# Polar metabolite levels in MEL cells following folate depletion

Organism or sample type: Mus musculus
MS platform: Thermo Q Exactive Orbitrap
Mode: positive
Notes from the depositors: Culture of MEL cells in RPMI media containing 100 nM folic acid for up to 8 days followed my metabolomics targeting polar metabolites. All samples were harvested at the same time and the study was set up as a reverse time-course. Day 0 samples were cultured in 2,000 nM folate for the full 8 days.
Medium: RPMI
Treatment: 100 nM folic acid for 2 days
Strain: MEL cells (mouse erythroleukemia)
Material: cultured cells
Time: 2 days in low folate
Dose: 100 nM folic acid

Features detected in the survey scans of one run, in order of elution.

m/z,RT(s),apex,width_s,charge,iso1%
234.145,433,3.6e5,9,-,-
327.166,433,3.3e5,8,1,13
172.060,433,3.0e5,9,-,-
230.186,433,2.3e5,9,-,-
288.202,433,1.9e5,16,-,-
149.013,433,1.8e5,80,-,-
84.044,433,1.8e5,14,-,-
358.980,433,1.6e5,75,-,-
367.197,433,1.5e5,8,-,-
250.050,433,1.3e5,12,-,-
164.092,433,1.1e5,9,-,-
230.102,433,1.0e5,9,-,-
281.076,433,8.9e4,8,-,-
407.203,433,8.6e4,6,-,-
170.081,433,8.2e4,12,-,-
160.181,433,8.0e4,59,-,-
429.197,433,6.9e4,7,-,-
269.044,433,6.7e4,9,-,-
284.134,433,6.6e4,7,-,-
253.129,434,1.2e5,10,-,-
334.113,436,6.0e5,7,-,-
250.139,436,6.0e5,7,-,-
374.105,436,5.3e5,8,1,17
397.181,436,5.2e5,8,1,17
261.144,436,4.9e5,7,-,-
188.055,436,4.8e5,11,-,-
316.102,436,4.8e5,8,-,-
304.150,436,4.0e5,6,-,-
157.061,436,3.3e5,7,-,-
357.176,436,3.1e5,7,-,-
176.038,436,2.8e5,9,-,-
148.060,436,2.7e5,11,-,-
227.114,436,2.3e5,9,-,-
415.042,436,2.3e5,78,-,-
341.181,436,2.1e5,8,-,-
307.149,436,1.9e5,7,-,-
191.103,436,1.8e5,9,-,-
170.092,436,1.8e5,11,-,-
346.054,436,1.8e5,7,-,-
148.097,436,1.7e5,50,-,-
377.155,436,1.6e5,6,-,-
417.040,436,1.4e5,88,-,-
260.197,436,1.3e5,13,-,-
314.123,436,1.3e5,7,-,-
235.913,436,1.3e5,11,-,-
284.074,436,1.2e5,8,-,-
171.076,436,1.1e5,7,-,-
390.079,436,1.1e5,7,-,-
201.087,436,1.0e5,11,-,-
396.087,436,1.0e5,8,-,-
471.105,436,9.6e4,10,-,-
117.139,436,8.8e4,44,-,-
281.113,436,8.8e4,9,-,-
103.955,436,8.2e4,47,-,-
345.176,436,8.1e4,9,-,-
310.059,436,7.8e4,18,-,-
311.087,437,4.4e5,8,1,13
320.144,437,3.9e5,6,-,-
467.187,437,3.2e5,8,-,-
244.094,438,6.0e5,9,-,-
282.083,438,3.2e5,7,-,-
123.097,438,2.8e5,11,-,-
186.196,438,1.7e5,44,-,-
392.118,438,1.6e5,7,-,-
284.098,438,1.4e5,8,-,-
131.118,438,1.4e5,88,-,-
233.914,438,1.3e5,18,-,-
310.176,438,1.2e5,19,-,-
134.081,438,1.1e5,9,-,-
179.048,438,1.1e5,7,-,-
336.326,438,1.0e5,7,-,-
407.176,438,9.6e4,11,-,-
388.254,438,9.1e4,7,-,-
370.132,438,9.0e4,7,-,-
257.185,438,8.3e4,8,-,-
331.161,438,7.2e4,9,-,-
350.155,438,6.7e4,7,-,-
339.177,438,6.7e4,5,-,-
358.106,438,6.6e4,7,-,-
242.125,440,8.5e5,16,-,-
175.071,440,8.3e5,11,-,-
210.196,440,5.6e5,64,-,-
158.045,440,5.1e5,11,-,-
116.112,440,4.8e5,7,-,-
141.139,440,4.8e5,265,-,-
212.212,440,2.2e5,52,-,-
225.071,440,1.4e5,14,-,-
403.230,440,9.0e4,13,-,-
432.281,440,8.0e4,7,-,-
279.093,440,7.7e4,7,-,-
284.331,440,7.5e4,7,-,-
283.132,440,7.3e4,7,-,-
411.046,440,7.1e4,7,-,-
462.124,440,6.9e4,7,-,-
267.120,440,6.7e4,7,-,-
415.210,440,6.6e4,7,-,-
219.019,442,8.4e5,21,-,-
120.065,442,5.0e5,11,-,-
761.586,442,3.3e5,27,-,-
119.078,442,2.7e5,18,-,-
